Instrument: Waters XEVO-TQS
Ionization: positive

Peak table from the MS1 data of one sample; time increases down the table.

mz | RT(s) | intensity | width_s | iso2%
395.180 | 416 | 1.6e6 | 22 | -
395.308 | 416 | 1.5e6 | 19 | -
278.626 | 416 | 7.0e5 | 57 | -
492.979 | 416 | 6.9e5 | 35 | -
359.081 | 416 | 6.1e5 | 32 | -
465.905 | 416 | 5.7e5 | 51 | -
432.623 | 416 | 5.0e5 | 22 | -
118.934 | 416 | 3.8e5 | 22 | -
465.841 | 419 | 7.2e5 | 19 | -
493.171 | 419 | 6.5e5 | 35 | -
359.017 | 419 | 4.9e5 | 25 | -
394.668 | 422 | 1.6e6 | 16 | -
492.851 | 422 | 1.1e6 | 28 | -
514.869 | 422 | 8.5e5 | 32 | -
514.677 | 422 | 8.2e5 | 41 | -
255.968 | 422 | 7.8e5 | 16 | -
423.086 | 422 | 7.4e5 | 16 | -
421.870 | 425 | 1.3e6 | 16 | -
252.576 | 425 | 5.9e5 | 19 | -
514.613 | 428 | 6.7e5 | 22 | -
493.107 | 428 | 6.2e5 | 22 | -
139.031 | 428 | 5.6e5 | 25 | -
465.713 | 428 | 5.2e5 | 38 | -
423.214 | 432 | 5.2e5 | 22 | -
370.154 | 432 | 3.9e5 | 22 | -
279.138 | 435 | 1.1e6 | 9 | -
514.933 | 435 | 1.1e6 | 19 | -
278.562 | 435 | 8.4e5 | 38 | -
358.633 | 435 | 6.1e5 | 22 | -
492.659 | 435 | 6.0e5 | 54 | -
358.825 | 435 | 5.9e5 | 25 | -
162.073 | 435 | 5.1e5 | 38 | -
144.664 | 435 | 3.9e5 | 25 | -
432.815 | 438 | 7.3e5 | 44 | -
199.132 | 438 | 4.6e5 | 25 | -
158.041 | 441 | 9.9e5 | 25 | -
268.962 | 441 | 9.1e5 | 19 | -
161.753 | 441 | 7.3e5 | 47 | -
421.614 | 444 | 1.6e6 | 16 | -
422.062 | 444 | 1.4e6 | 35 | -
423.022 | 444 | 8.5e5 | 16 | -
490.291 | 444 | 5.9e5 | 47 | -
268.641 | 444 | 5.7e5 | 44 | -
432.559 | 444 | 5.5e5 | 28 | -
268.898 | 444 | 4.6e5 | 28 | -
395.244 | 447 | 7.6e5 | 22 | -
492.787 | 451 | 7.9e5 | 19 | -
514.741 | 451 | 7.6e5 | 41 | -
395.436 | 451 | 6.4e5 | 32 | -
514.421 | 451 | 5.5e5 | 38 | -
465.585 | 454 | 7.0e5 | 16 | -
178.522 | 454 | 5.2e5 | 28 | -
563.961 | 454 | 4.6e5 | 16 | -
396.076 | 454 | 3.5e5 | 41 | -
396.396 | 457 | 9.4e5 | 19 | -
359.017 | 457 | 3.4e5 | 25 | -
366.889 | 460 | 7.1e5 | 19 | -
514.485 | 460 | 6.2e5 | 28 | -
434.991 | 460 | 2.9e5 | 28 | -
395.372 | 463 | 7.7e5 | 73 | -
162.009 | 463 | 4.7e5 | 22 | -
432.431 | 463 | 2.5e5 | 28 | -
465.969 | 466 | 1.0e6 | 54 | -
493.299 | 466 | 7.7e5 | 25 | -
423.086 | 466 | 6.1e5 | 25 | -
395.884 | 466 | 3.9e5 | 35 | -
434.863 | 466 | 3.0e5 | 25 | -
449.264 | 470 | 5.5e5 | 22 | -
493.363 | 470 | 4.7e5 | 28 | -
490.995 | 470 | 3.9e5 | 38 | -
279.266 | 470 | 3.7e5 | 35 | -
216.925 | 470 | 3.2e5 | 32 | -
394.604 | 473 | 1.5e6 | 28 | -
457.009 | 473 | 7.4e5 | 13 | -
515.061 | 473 | 4.2e5 | 38 | -
278.882 | 476 | 1.0e6 | 44 | -
466.097 | 476 | 9.0e5 | 44 | -
532.343 | 476 | 5.5e5 | 28 | -
466.289 | 476 | 4.9e5 | 35 | -
433.071 | 476 | 4.2e5 | 32 | -
432.495 | 476 | 3.5e5 | 28 | -
466.161 | 479 | 7.2e5 | 38 | -
268.833 | 479 | 6.8e5 | 57 | -
528.054 | 479 | 6.0e5 | 25 | -
268.578 | 482 | 6.6e5 | 41 | -
358.697 | 482 | 5.7e5 | 28 | -
149.144 | 482 | 4.4e5 | 28 | -
139.415 | 482 | 3.8e5 | 22 | -
433.007 | 485 | 8.8e5 | 22 | -
269.218 | 485 | 6.0e5 | 19 | -
432.239 | 485 | 5.6e5 | 28 | -
432.623 | 485 | 5.3e5 | 32 | -
200.156 | 485 | 5.2e5 | 19 | -
431.919 | 485 | 5.1e5 | 28 | -
505.909 | 485 | 2.6e5 | 19 | -
493.107 | 488 | 5.6e5 | 51 | -
148.888 | 488 | 4.4e5 | 38 | -
421.934 | 492 | 2.1e6 | 16 | -
514.741 | 492 | 8.7e5 | 32 | -
429.934 | 492 | 7.8e5 | 28 | -
230.686 | 492 | 7.1e5 | 38 | -
514.997 | 492 | 5.6e5 | 63 | -
429.998 | 492 | 4.0e5 | 47 | -
479.218 | 492 | 3.6e5 | 38 | -
394.540 | 495 | 9.9e5 | 13 | -
492.723 | 495 | 6.6e5 | 89 | -
432.943 | 495 | 6.2e5 | 19 | -
493.812 | 495 | 4.2e5 | 25 | -
359.017 | 495 | 4.0e5 | 22 | -
422.574 | 495 | 3.9e5 | 38 | -
157.785 | 495 | 3.4e5 | 19 | -
430.126 | 495 | 3.2e5 | 28 | -
230.878 | 498 | 8.3e5 | 16 | -
514.549 | 498 | 7.7e5 | 47 | -
119.062 | 498 | 3.9e5 | 25 | -
469.042 | 498 | 3.7e5 | 28 | -
422.190 | 501 | 1.7e6 | 19 | -
395.052 | 501 | 1.7e6 | 32 | -
432.815 | 501 | 6.8e5 | 32 | -
386.027 | 501 | 6.7e5 | 51 | -
139.479 | 501 | 6.3e5 | 38 | -
140.055 | 501 | 4.8e5 | 47 | -
514.421 | 501 | 3.4e5 | 22 | -
269.026 | 504 | 1.1e6 | 25 | -
148.824 | 504 | 5.3e5 | 44 | -
394.476 | 507 | 6.3e5 | 16 | -
433.071 | 507 | 4.5e5 | 22 | -
366.633 | 511 | 7.5e5 | 44 | -
268.898 | 511 | 7.4e5 | 16 | -
432.687 | 511 | 5.6e5 | 63 | -
231.199 | 511 | 5.6e5 | 44 | -
492.787 | 514 | 1.1e6 | 41 | -
268.770 | 514 | 6.3e5 | 19 | -
514.357 | 514 | 5.6e5 | 32 | -
527.862 | 514 | 4.4e5 | 22 | -
166.809 | 514 | 3.8e5 | 57 | -
149.208 | 517 | 8.2e5 | 41 | -
181.146 | 517 | 7.2e5 | 22 | -
514.805 | 517 | 5.1e5 | 98 | -
358.953 | 520 | 6.8e5 | 54 | -
430.062 | 520 | 6.3e5 | 57 | -
395.436 | 520 | 5.4e5 | 19 | -
268.706 | 520 | 4.3e5 | 35 | -
149.144 | 520 | 3.9e5 | 22 | -
395.948 | 523 | 7.8e5 | 54 | -
119.830 | 523 | 5.9e5 | 66 | -
269.090 | 523 | 5.8e5 | 32 | -
493.299 | 523 | 5.6e5 | 32 | -
279.010 | 526 | 7.3e5 | 47 | -
432.751 | 526 | 5.9e5 | 41 | -
139.671 | 526 | 4.9e5 | 35 | -
199.708 | 526 | 4.3e5 | 38 | -
268.641 | 526 | 3.9e5 | 28 | -
465.905 | 530 | 1.0e6 | 25 | -
167.193 | 530 | 7.5e5 | 22 | -
465.713 | 533 | 1.3e6 | 35 | -
166.617 | 533 | 7.0e5 | 28 | -
278.754 | 533 | 6.0e5 | 54 | -
493.107 | 533 | 5.7e5 | 13 | -
157.913 | 533 | 4.0e5 | 22 | -
230.622 | 533 | 3.9e5 | 47 | -
433.199 | 533 | 3.8e5 | 35 | -
190.875 | 536 | 5.5e5 | 38 | -
451.184 | 536 | 3.7e5 | 25 | -
421.806 | 539 | 1.2e6 | 13 | -
230.686 | 539 | 6.2e5 | 16 | -
466.609 | 539 | 6.1e5 | 35 | -
395.372 | 539 | 4.9e5 | 38 | -
439.087 | 539 | 3.4e5 | 32 | -
422.318 | 542 | 1.0e6 | 35 | -
278.818 | 542 | 7.4e5 | 32 | -
500.660 | 542 | 6.3e5 | 16 | -
497.972 | 542 | 4.4e5 | 28 | -
118.357 | 545 | 1.5e6 | 19 | -
514.869 | 545 | 9.7e5 | 44 | -
190.939 | 545 | 7.5e5 | 13 | -
492.979 | 545 | 6.7e5 | 22 | -
493.427 | 545 | 6.3e5 | 44 | -
498.420 | 545 | 6.0e5 | 25 | -
429.742 | 545 | 5.6e5 | 19 | -
437.231 | 545 | 4.8e5 | 22 | -
493.555 | 545 | 3.8e5 | 22 | -
432.623 | 545 | 3.4e5 | 28 | -
466.033 | 549 | 1.2e6 | 13 | -
395.116 | 549 | 1.1e6 | 25 | -
118.742 | 549 | 9.7e5 | 25 | -
278.690 | 549 | 8.6e5 | 28 | -
358.761 | 549 | 7.4e5 | 57 | -
429.870 | 549 | 7.1e5 | 85 | -
166.937 | 549 | 6.0e5 | 16 | -
514.421 | 549 | 5.2e5 | 38 | -
394.796 | 552 | 1.4e6 | 22 | -
230.878 | 552 | 1.3e6 | 22 | -
515.061 | 552 | 8.8e5 | 9 | -
490.995 | 552 | 7.1e5 | 22 | -
166.681 | 552 | 6.7e5 | 16 | -
148.824 | 552 | 6.3e5 | 16 | -
421.486 | 552 | 4.5e5 | 85 | -
432.687 | 552 | 4.4e5 | 28 | -
422.702 | 552 | 3.5e5 | 35 | -
